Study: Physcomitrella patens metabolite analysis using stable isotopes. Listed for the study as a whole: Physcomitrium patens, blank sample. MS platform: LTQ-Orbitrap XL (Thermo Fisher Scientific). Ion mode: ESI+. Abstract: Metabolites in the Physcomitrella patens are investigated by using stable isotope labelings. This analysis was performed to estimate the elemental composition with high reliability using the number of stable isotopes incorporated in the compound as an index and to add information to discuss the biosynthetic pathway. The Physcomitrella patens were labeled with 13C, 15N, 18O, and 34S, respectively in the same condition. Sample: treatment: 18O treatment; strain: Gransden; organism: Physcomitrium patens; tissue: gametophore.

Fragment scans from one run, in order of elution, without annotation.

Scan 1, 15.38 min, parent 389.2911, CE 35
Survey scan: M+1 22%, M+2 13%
<Mz>142.141 260.183 261.181 302.271 303.358 330.328 331.377 349.040</Mz>
<h>0.053 0.447 0.525 0.070 0.129 0.509 1.000 0.108</h>

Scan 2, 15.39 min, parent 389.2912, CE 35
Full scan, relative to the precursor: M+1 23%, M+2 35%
<Mz>260.204 261.245 302.257 330.273 331.257</Mz>
<h>0.611 0.091 0.118 1.000 0.184</h>

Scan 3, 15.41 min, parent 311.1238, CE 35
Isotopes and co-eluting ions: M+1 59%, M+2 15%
<Mz>136.173 165.054 182.181 293.059 294.111</Mz>
<h>0.089 0.197 1.000 0.048 0.081</h>

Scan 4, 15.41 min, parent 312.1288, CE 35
<Mz>166.171 182.075 183.104 231.011 249.120 259.102 266.022 270.916 276.867 284.181 294.171 295.083 297.073</Mz>
<h>0.040 0.096 0.176 0.183 0.147 0.037 0.034 0.045 1.000 0.139 0.076 0.114 0.036</h>

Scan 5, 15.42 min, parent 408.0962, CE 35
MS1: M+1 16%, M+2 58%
<Mz>141.996 160.061 285.294 322.120 343.206 344.229 348.220 349.250 366.891 390.135</Mz>
<h>1.000 0.100 0.059 0.213 0.044 0.098 0.165 0.147 0.044 0.344</h>

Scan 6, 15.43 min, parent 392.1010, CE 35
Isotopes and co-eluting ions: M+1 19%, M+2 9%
<Mz>126.128 144.012 145.154 149.128 167.067 261.293 278.870 331.197</Mz>
<h>0.042 1.000 0.079 0.117 0.034 0.031 0.043 0.058</h>

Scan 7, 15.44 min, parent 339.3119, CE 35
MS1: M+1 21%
<Mz>210.201 280.208</Mz>
<h>0.489 1.000</h>

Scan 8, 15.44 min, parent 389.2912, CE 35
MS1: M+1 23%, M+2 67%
<Mz>260.208 302.294 330.198</Mz>
<h>0.673 0.175 1.000</h>

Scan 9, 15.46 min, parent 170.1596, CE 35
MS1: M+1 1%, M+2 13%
<Mz>58.058 60.091 72.078 129.026</Mz>
<h>1.000 0.733 0.063 0.063</h>

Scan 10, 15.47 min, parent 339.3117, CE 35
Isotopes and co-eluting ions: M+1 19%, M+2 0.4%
<Mz>210.199 211.231 252.302 280.283 281.285</Mz>
<h>0.532 0.061 0.089 1.000 0.146</h>

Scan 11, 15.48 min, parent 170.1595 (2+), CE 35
<Mz>58.051 59.064 60.068 140.649 182.145 210.205 238.330 252.248 253.261 266.188 280.291 281.335</Mz>
<h>0.182 0.256 0.178 0.110 0.033 0.052 0.113 1.000 0.103 0.061 0.291 0.049</h>

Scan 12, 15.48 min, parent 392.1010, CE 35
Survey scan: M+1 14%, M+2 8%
<Mz>126.050 144.074 149.134</Mz>
<h>0.047 1.000 0.044</h>
